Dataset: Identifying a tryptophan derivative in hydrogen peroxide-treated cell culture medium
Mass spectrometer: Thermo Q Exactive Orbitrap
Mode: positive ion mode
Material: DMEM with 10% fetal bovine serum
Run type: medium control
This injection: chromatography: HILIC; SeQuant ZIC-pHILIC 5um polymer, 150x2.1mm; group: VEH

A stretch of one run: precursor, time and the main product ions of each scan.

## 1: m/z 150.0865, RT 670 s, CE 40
- ++++ 60-100%: 86.0517 133.0601
- ++ 5-25%: 58.0570 87.0549 150.0866
- + 0-5%: 103.0778 104.0621

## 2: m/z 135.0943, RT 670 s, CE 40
- ++++ 60-100%: 88.0584
- ++ 5-25%: 59.0602
- + 0-5%: 89.0425 106.0682

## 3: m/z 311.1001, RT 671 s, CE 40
- ++++ 60-100%: 76.0223 179.0490
- +++ 25-60%: 50.9892 54.0038 216.9372

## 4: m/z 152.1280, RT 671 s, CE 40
- ++++ 60-100%: 88.0584 135.0666
- ++ 5-25%: 59.0603
- + 0-5%: 105.0847

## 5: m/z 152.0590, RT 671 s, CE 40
- ++++ 60-100%: 88.0582 135.0664
- ++ 5-25%: 59.0602 105.0846
- + 0-5%: 89.0423 106.0686

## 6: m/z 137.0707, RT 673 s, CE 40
- ++++ 60-100%: 88.0583
- +++ 25-60%: 90.0627 137.0711
- ++ 5-25%: 59.0604 91.0465

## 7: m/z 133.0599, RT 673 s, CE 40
- ++++ 60-100%: 86.0517
- +++ 25-60%: 133.0602
- ++ 5-25%: 58.0569 87.0551
- + 0-5%: 59.0596 87.0356

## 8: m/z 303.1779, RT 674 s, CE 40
- ++++ 60-100%: 223.7573 259.1763
- +++ 25-60%: 60.0066 132.0546

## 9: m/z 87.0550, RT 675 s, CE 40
- ++++ 60-100%: 87.0551
- +++ 25-60%: 58.0569
- ++ 5-25%: 59.0604 61.9685

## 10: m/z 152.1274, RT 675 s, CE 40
- ++++ 60-100%: 88.0584 135.0666
- ++ 5-25%: 59.0602 105.0845
- + 0-5%: 98.0018 99.1384 106.0690

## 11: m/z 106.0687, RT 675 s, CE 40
- ++++ 60-100%: 88.0584
- +++ 25-60%: 59.0602
- ++ 5-25%: 84.8720 89.0424

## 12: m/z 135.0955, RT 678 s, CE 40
- ++++ 60-100%: 88.0583
- ++ 5-25%: 59.0603
- + 0-5%: 89.0421 106.0679

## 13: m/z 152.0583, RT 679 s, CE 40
- ++++ 60-100%: 88.0583 135.0666
- ++ 5-25%: 59.0603 105.0847
- + 0-5%: 87.0553 89.0425 106.0692

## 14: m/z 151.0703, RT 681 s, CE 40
- ++++ 60-100%: 86.0517
- +++ 25-60%: 104.0620 133.0599
- ++ 5-25%: 58.0569 87.0550 134.0631 151.0703
- + 0-5%: 88.0583

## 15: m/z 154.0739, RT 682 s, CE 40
- ++++ 60-100%: 89.0554
- +++ 25-60%: 107.0659 136.0633
- ++ 5-25%: 60.0574 88.0584 137.0709 154.0745

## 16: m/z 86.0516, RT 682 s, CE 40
- ++++ 60-100%: 71.0736
- +++ 25-60%: 58.0569 86.0517
- ++ 5-25%: 56.0502 69.0341

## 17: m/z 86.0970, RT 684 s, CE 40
- ++++ 60-100%: 71.0736 86.0970
- ++ 5-25%: 56.0505 76.8968

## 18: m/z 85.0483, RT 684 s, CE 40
- ++++ 60-100%: 85.0482
- +++ 25-60%: 50.9401 57.0535
- ++ 5-25%: 76.0488

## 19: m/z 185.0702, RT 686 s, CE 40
- ++++ 60-100%: 87.1003
- +++ 25-60%: 98.9846 125.0000
- ++ 5-25%: 60.0814 61.0847 71.0735 72.0768 126.0032
- + 0-5%: 61.9252 86.0968 105.1110

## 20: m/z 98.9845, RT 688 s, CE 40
- ++++ 60-100%: 69.8155 69.8404 80.6904 98.9844

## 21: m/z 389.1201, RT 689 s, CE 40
- ++++ 60-100%: 99.0444 206.0547 314.2183 366.7407 389.1178

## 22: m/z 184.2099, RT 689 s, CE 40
- ++++ 60-100%: 62.1771 64.5834 104.3249 110.6594 139.5801 142.9144 164.8539

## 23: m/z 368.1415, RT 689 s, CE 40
- ++++ 60-100%: 57.9010 66.0457 186.9312 199.1365 226.1844 316.0186

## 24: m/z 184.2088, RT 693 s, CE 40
- ++++ 60-100%: 59.5953 69.7885 84.0655 105.9946 156.6005

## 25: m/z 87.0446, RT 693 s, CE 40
- ++++ 60-100%: 87.0446
- ++ 5-25%: 70.0374 72.0771

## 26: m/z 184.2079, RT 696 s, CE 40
- ++++ 60-100%: 69.8138 115.3017 122.2047 157.0751

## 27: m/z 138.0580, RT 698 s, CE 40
- ++++ 60-100%: 76.0310
- +++ 25-60%: 91.0499
- ++ 5-25%: 120.0474 138.0580
- + 0-5%: 105.9403

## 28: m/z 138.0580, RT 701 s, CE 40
- ++++ 60-100%: 69.8144 77.0280 92.0469
- +++ 25-60%: 60.3084 69.8277 76.5491 106.4698

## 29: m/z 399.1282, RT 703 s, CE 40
- ++++ 60-100%: 215.9793
- +++ 25-60%: 184.0724 216.0057
- ++ 5-25%: 144.8448 279.2646 353.4263

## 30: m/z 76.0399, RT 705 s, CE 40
- ++++ 60-100%: 76.0399
- ++ 5-25%: 51.7486 62.6588 69.8138

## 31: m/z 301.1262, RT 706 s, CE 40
- ++++ 60-100%: 184.0730
- ++ 5-25%: 71.0736 82.9539 259.0996

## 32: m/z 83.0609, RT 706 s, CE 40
- ++++ 60-100%: 83.0608
- +++ 25-60%: 69.7880
- ++ 5-25%: 61.7993 68.4236 77.7243

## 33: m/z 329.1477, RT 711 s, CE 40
- ++++ 60-100%: 212.0949
- +++ 25-60%: 216.8282
- ++ 5-25%: 133.8421 155.1170 216.8532 279.2622

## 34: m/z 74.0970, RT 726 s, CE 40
- ++++ 60-100%: 74.0971
- + 0-5%: 56.0502

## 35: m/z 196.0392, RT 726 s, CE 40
- ++++ 60-100%: 150.0338
- +++ 25-60%: 59.0437 135.1521 186.0494

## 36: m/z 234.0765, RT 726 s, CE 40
- ++++ 60-100%: 144.9926 234.0750
- +++ 25-60%: 186.9374 226.1980
- ++ 5-25%: 87.0767

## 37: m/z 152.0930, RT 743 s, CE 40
- ++++ 60-100%: 88.0583 135.0668
- +++ 25-60%: 56.5676 88.3577 90.3991 103.4684 115.4075 116.8238 118.0342 136.7631 137.3794

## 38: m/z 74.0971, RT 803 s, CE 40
- ++++ 60-100%: 74.0971
- + 0-5%: 63.7620 66.6590 66.6658 68.3159

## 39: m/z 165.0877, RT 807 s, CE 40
- ++++ 60-100%: 118.0795
- +++ 25-60%: 165.0871
- ++ 5-25%: 88.0612 89.0686 100.0564 102.0716

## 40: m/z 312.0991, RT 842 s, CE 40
- ++++ 60-100%: 88.0584 135.0666 217.0841
- ++ 5-25%: 76.0223 76.0402 98.1132 177.0329 236.0594 279.2485 283.2755

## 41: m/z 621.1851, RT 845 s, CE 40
- ++++ 60-100%: 621.1848
- +++ 25-60%: 217.1318
- ++ 5-25%: 76.0223 85.0402 88.0580 177.0331 211.0202 217.1573 226.1977 234.0530 236.0600 355.0729 417.5000 487.1230 489.1299

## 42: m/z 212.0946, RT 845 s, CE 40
- ++++ 60-100%: 69.8126 133.8429 160.2326

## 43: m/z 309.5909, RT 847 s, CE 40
- ++++ 60-100%: 84.0448 135.0666
- +++ 25-60%: 100.0814 130.0502 173.9565 186.9368 279.2586

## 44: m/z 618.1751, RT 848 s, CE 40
- ++++ 60-100%: 618.1749
- ++ 5-25%: 76.0222 85.0402 130.0501 177.0331 179.0475 231.0429 235.0203 236.0608 345.3181 353.4325 355.0728 484.1137 489.1313 554.6505
- + 0-5%: 110.8594 147.0793 239.8629

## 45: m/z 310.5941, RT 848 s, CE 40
- ++++ 60-100%: 217.1408
- +++ 25-60%: 88.0582 135.0665
- ++ 5-25%: 80.0559 85.0483 86.0516 94.1097 132.0565 225.1086 237.2449

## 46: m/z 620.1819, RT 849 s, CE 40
- ++++ 60-100%: 214.6850
- +++ 25-60%: 620.1791
- ++ 5-25%: 62.1112 62.6579 71.2944 73.6882 115.4035 153.8230 214.7109 245.2569 275.5299

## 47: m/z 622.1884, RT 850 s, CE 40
- ++++ 60-100%: 622.1885
- ++ 5-25%: 85.0402 104.8854 128.1535 131.0429 177.0330 178.0356 235.0562 236.0601 338.0262 353.4340 355.0726 445.1102 488.1263

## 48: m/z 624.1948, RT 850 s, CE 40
- ++++ 60-100%: 217.1541
- +++ 25-60%: 624.1914
- ++ 5-25%: 179.9622 236.0620 356.0748

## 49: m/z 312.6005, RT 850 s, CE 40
- ++++ 60-100%: 217.1381
- +++ 25-60%: 88.0584 186.9411 217.1126
- ++ 5-25%: 107.1217 135.0673

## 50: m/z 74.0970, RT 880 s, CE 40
- ++++ 60-100%: 74.0971
- + 0-5%: 54.9662 61.9451 67.0775

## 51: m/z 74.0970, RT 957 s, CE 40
- ++++ 60-100%: 74.0971
- + 0-5%: 54.8955 64.6558 71.6939

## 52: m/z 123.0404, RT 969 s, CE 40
- ++++ 60-100%: 100.0245 118.0350
- ++ 5-25%: 81.1051 120.1030

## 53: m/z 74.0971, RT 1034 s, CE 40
- ++++ 60-100%: 74.0971
- + 0-5%: 53.4381 53.5719 57.2781

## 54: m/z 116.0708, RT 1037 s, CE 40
- ++++ 60-100%: 70.0658
- ++ 5-25%: 116.0713
- + 0-5%: 62.6583 74.6764

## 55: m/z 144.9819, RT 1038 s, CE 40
- ++++ 60-100%: 62.9297 121.9664
- +++ 25-60%: 88.3581 102.8530 117.4033 139.4582
- ++ 5-25%: 54.6883 108.5390

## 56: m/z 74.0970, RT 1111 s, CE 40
- ++++ 60-100%: 74.0970
- + 0-5%: 50.6365 51.1116 52.0518

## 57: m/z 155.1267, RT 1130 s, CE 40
- ++++ 60-100%: 90.0951
- +++ 25-60%: 137.1034
- ++ 5-25%: 51.2913 56.5488 57.8681 63.7693 72.6088 119.2808 133.8459

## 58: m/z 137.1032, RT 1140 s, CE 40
- ++++ 60-100%: 90.0951
- ++ 5-25%: 79.9034 79.9768 87.1228 128.0444 133.8451 137.1035

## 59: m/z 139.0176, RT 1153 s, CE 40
- ++++ 60-100%: 56.9655 69.8146 121.0395
- +++ 25-60%: 50.3717 78.0461 92.6129

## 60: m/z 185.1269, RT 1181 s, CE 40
- ++++ 60-100%: 75.0762 185.1272
- +++ 25-60%: 64.0508
- ++ 5-25%: 70.0090 157.0840
